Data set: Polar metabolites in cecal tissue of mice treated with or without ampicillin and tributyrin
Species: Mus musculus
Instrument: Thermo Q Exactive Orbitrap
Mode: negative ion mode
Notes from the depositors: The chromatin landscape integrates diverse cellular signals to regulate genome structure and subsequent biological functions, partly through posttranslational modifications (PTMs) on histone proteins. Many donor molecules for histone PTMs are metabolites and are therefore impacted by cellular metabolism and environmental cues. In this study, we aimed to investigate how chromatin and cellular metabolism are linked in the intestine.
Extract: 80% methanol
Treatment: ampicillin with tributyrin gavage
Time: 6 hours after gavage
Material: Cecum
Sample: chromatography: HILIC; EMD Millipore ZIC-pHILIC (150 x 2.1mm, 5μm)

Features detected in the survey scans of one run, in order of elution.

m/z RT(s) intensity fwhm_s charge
122.036 457 1.0e5 9 -
115.004 457 7.8e4 11 -
134.072 457 6.8e4 7 -
177.078 457 6.1e4 26 -
123.020 457 4.3e4 36 -
184.062 457 4.1e4 32 -
473.109 457 1.1e5 19 1
519.115 457 7.3e4 19 1
698.309 457 6.4e4 39 1
459.131 457 4.8e4 22 1
61.008 459 1.5e5 15 -
311.056 459 7.2e4 15 -
151.040 459 4.1e4 114 -
469.101 459 1.8e5 56 -
481.247 459 4.1e4 41 -
79.957 460 2.4e5 19 -
79.956 460 4.3e4 17 -
482.255 461 1.8e5 43 2
662.320 461 4.7e4 15 1
238.076 462 6.3e4 26 -
431.119 462 5.5e4 17 -
463.193 463 1.5e5 20 1
468.239 463 6.6e4 38 2
479.166 463 6.3e4 20 1
652.229 463 5.1e4 17 1
468.105 463 4.6e4 56 -
72.995 464 2.0e5 17 -
294.993 464 7.7e4 26 -
93.009 464 5.4e4 7 -
187.109 464 4.9e4 21 -
305.125 464 4.0e4 25 -
752.225 464 4.5e4 13 1
122.036 466 9.0e4 15 -
181.072 466 6.6e4 23 -
283.061 468 1.9e5 17 1
135.067 468 4.8e4 21 -
304.063 468 4.6e4 9 -
164.058 470 8.1e4 15 -
142.051 470 5.9e4 34 -
470.255 470 3.9e4 43 2
105.046 472 8.6e4 11 -
561.256 472 5.2e4 19 1
115.040 473 2.5e5 38 -
299.047 473 6.5e4 21 -
203.056 473 5.1e4 32 -
464.171 474 2.9e5 13 1
759.290 474 9.9e4 27 1
605.246 474 4.9e4 21 1
456.239 474 4.8e4 40 -
61.008 475 1.5e5 8 -
100.041 475 4.7e4 55 -
596.277 476 2.6e5 34 2
91.030 477 1.9e5 19 -
66.010 477 1.2e5 27 -
131.036 477 1.0e5 12 -
69.009 477 9.0e4 15 -
144.057 477 5.4e4 27 -
94.005 477 4.4e4 23 -
108.040 477 4.0e4 19 -
573.274 478 1.6e5 36 2
174.077 479 1.3e5 25 -
355.045 479 7.3e4 15 -
159.030 479 6.6e4 30 -
311.050 479 6.5e4 15 -
170.997 481 7.8e4 56 -
59.025 481 7.7e4 17 -
103.015 481 4.5e4 21 -
112.023 483 3.5e5 13 -
128.010 483 3.1e5 119 -
279.039 483 2.3e5 19 1
61.008 483 1.6e5 15 -
296.617 483 1.1e5 21 2
200.057 483 9.9e4 17 -
494.122 483 1.8e5 13 -
567.278 483 1.7e5 15 1
481.195 483 1.3e5 21 1
454.151 483 1.1e5 17 1
495.149 483 9.8e4 13 1
535.183 483 7.0e4 15 1
509.114 483 5.2e4 13 1
525.089 483 4.1e4 15 1
327.024 485 3.3e5 19 1
306.058 485 1.8e5 23 1
72.996 485 1.2e5 6 -
200.002 485 1.2e5 17 -
112.017 485 5.5e4 13 -
594.242 485 5.3e4 17 1
631.298 485 4.8e4 29 2
220.028 487 2.6e5 19 -
110.025 487 9.8e4 21 -
116.929 487 8.0e4 65 -
245.078 487 6.8e4 15 -
97.030 487 5.3e4 108 -
443.076 487 3.5e5 23 1
442.079 487 9.7e4 23 -
131.036 489 1.1e5 17 -
116.007 489 3.9e4 21 -
443.156 489 1.1e5 17 1
581.185 489 6.0e4 15 1
461.190 489 3.9e4 19 1
